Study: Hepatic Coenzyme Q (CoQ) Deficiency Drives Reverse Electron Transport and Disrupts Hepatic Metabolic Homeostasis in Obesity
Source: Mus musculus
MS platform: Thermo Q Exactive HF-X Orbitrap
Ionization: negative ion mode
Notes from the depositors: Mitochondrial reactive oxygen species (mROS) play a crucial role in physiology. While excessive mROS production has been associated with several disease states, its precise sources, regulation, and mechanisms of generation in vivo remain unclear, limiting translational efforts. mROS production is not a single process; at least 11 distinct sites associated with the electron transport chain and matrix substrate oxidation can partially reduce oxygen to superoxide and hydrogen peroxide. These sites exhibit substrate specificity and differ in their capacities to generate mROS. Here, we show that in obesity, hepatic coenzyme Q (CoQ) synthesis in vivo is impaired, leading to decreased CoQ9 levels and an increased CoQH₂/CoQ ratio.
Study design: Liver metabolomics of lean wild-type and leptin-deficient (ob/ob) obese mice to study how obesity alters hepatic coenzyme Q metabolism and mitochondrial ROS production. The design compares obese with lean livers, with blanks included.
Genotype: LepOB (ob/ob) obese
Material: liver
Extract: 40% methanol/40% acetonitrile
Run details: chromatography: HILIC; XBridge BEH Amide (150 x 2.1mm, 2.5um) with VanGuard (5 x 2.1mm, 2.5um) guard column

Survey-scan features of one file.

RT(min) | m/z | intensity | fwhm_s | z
7.73 | 127.001 | 2.1e4 | 30 | -
7.73 | 292.041 | 2.0e4 | 12 | -
7.73 | 235.954 | 1.9e4 | 17 | -
7.73 | 119.061 | 1.7e4 | 41 | -
7.73 | 77.970 | 1.7e4 | 43 | -
7.73 | 132.896 | 1.6e4 | 19 | -
7.75 | 314.893 | 8.0e4 | 30 | -
7.75 | 198.990 | 4.9e4 | 25 | -
7.75 | 141.047 | 4.2e4 | 30 | -
7.75 | 301.907 | 3.0e4 | 30 | -
7.75 | 147.093 | 2.8e4 | 114 | -
7.75 | 193.084 | 2.7e4 | 11 | -
7.75 | 423.998 | 2.7e4 | 9 | -
7.75 | 156.005 | 2.0e4 | 42 | -
7.77 | 121.030 | 1.8e5 | 32 | 1
7.77 | 318.034 | 1.4e5 | 8 | -
7.77 | 87.045 | 1.1e5 | 56 | -
7.77 | 128.035 | 1.0e5 | 8 | -
7.77 | 378.055 | 8.2e4 | 9 | -
7.77 | 312.898 | 5.8e4 | 32 | -
7.77 | 358.026 | 4.4e4 | 7 | -
7.77 | 294.887 | 3.7e4 | 26 | -
7.77 | 400.037 | 3.5e4 | 7 | -
7.77 | 312.017 | 3.0e4 | 7 | -
7.77 | 265.075 | 2.6e4 | 69 | -
7.77 | 112.986 | 2.1e4 | 56 | -
7.77 | 140.012 | 2.0e4 | 5 | -
7.77 | 221.031 | 1.7e4 | 34 | -
7.77 | 193.133 | 1.7e4 | 9 | -
7.77 | 253.217 | 1.6e4 | 18 | -
7.79 | 275.038 | 2.0e5 | 12 | 1
7.79 | 118.023 | 1.7e5 | 5 | -
7.79 | 383.114 | 9.8e4 | 9 | -
7.79 | 535.151 | 8.6e4 | 8 | 1
7.79 | 71.014 | 7.8e4 | 14 | -
7.79 | 215.017 | 7.1e4 | 11 | -
7.79 | 430.073 | 6.7e4 | 5 | -
7.79 | 341.995 | 4.8e4 | 7 | -
7.79 | 408.091 | 4.6e4 | 7 | -
7.79 | 157.014 | 3.4e4 | 9 | -
7.79 | 221.067 | 3.3e4 | 19 | -
7.79 | 372.038 | 3.2e4 | 7 | -
7.79 | 78.959 | 3.1e4 | 5 | -
7.79 | 351.025 | 2.4e4 | 12 | -
7.79 | 152.996 | 2.4e4 | 7 | -
7.79 | 394.020 | 2.3e4 | 7 | -
7.79 | 292.932 | 2.2e4 | 8 | -
7.79 | 404.105 | 1.8e4 | 27 | -
7.79 | 352.856 | 1.5e4 | 17 | -
7.81 | 175.025 | 1.6e5 | 12 | -
7.81 | 154.996 | 8.4e4 | 11 | -
7.81 | 129.092 | 8.2e4 | 97 | -
7.81 | 72.993 | 7.8e4 | 14 | -
7.81 | 341.109 | 6.7e4 | 21 | -
7.81 | 163.025 | 6.6e4 | 11 | -
7.81 | 376.136 | 6.6e4 | 8 | -
7.81 | 101.024 | 6.6e4 | 25 | -
7.81 | 144.067 | 5.8e4 | 12 | -
7.81 | 409.060 | 5.7e4 | 8 | -
7.81 | 317.922 | 5.4e4 | 26 | -
7.81 | 170.046 | 4.4e4 | 11 | -
7.81 | 278.013 | 4.3e4 | 14 | -
7.81 | 236.879 | 3.3e4 | 39 | -
7.81 | 372.953 | 3.1e4 | 10 | -
7.81 | 290.934 | 2.9e4 | 11 | -
7.81 | 334.778 | 2.2e4 | 28 | -
7.81 | 149.046 | 2.2e4 | 9 | -
7.84 | 161.046 | 1.6e5 | 12 | -
7.84 | 99.972 | 9.5e4 | 5 | -
7.84 | 210.038 | 5.5e4 | 7 | -
7.84 | 357.042 | 4.3e4 | 12 | -
7.84 | 192.987 | 2.9e4 | 11 | -
7.84 | 219.176 | 2.6e4 | 85 | -
7.84 | 206.989 | 2.3e4 | 8 | -
7.84 | 354.943 | 1.9e4 | 9 | -
7.84 | 140.981 | 1.6e4 | 11 | -
7.84 | 241.217 | 1.6e4 | 22 | -
7.86 | 149.108 | 5.8e4 | 91 | -
7.86 | 363.098 | 3.9e4 | 12 | -
7.90 | 99.009 | 1.6e5 | 12 | -
7.90 | 214.918 | 1.2e5 | 12 | -
7.90 | 216.916 | 5.8e4 | 10 | -
7.90 | 139.001 | 4.5e4 | 10 | -
7.90 | 221.004 | 3.8e4 | 9 | -
7.90 | 220.945 | 2.4e4 | 44 | -
7.90 | 416.899 | 2.1e4 | 24 | -
7.90 | 218.913 | 1.8e4 | 9 | -
7.93 | 359.119 | 1.1e5 | 5 | -
7.93 | 261.059 | 1.0e5 | 8 | -
7.93 | 352.946 | 6.7e4 | 42 | -
7.93 | 328.984 | 6.1e4 | 26 | -
7.93 | 392.938 | 3.7e4 | 24 | -
7.93 | 217.030 | 3.4e4 | 6 | -
7.93 | 125.024 | 3.3e4 | 6 | -
7.93 | 201.038 | 3.2e4 | 5 | -
7.93 | 343.062 | 3.2e4 | 5 | -
7.93 | 221.012 | 3.1e4 | 6 | -
7.93 | 182.989 | 3.0e4 | 45 | -
7.93 | 342.074 | 2.9e4 | 5 | -
7.93 | 242.052 | 2.8e4 | 6 | -
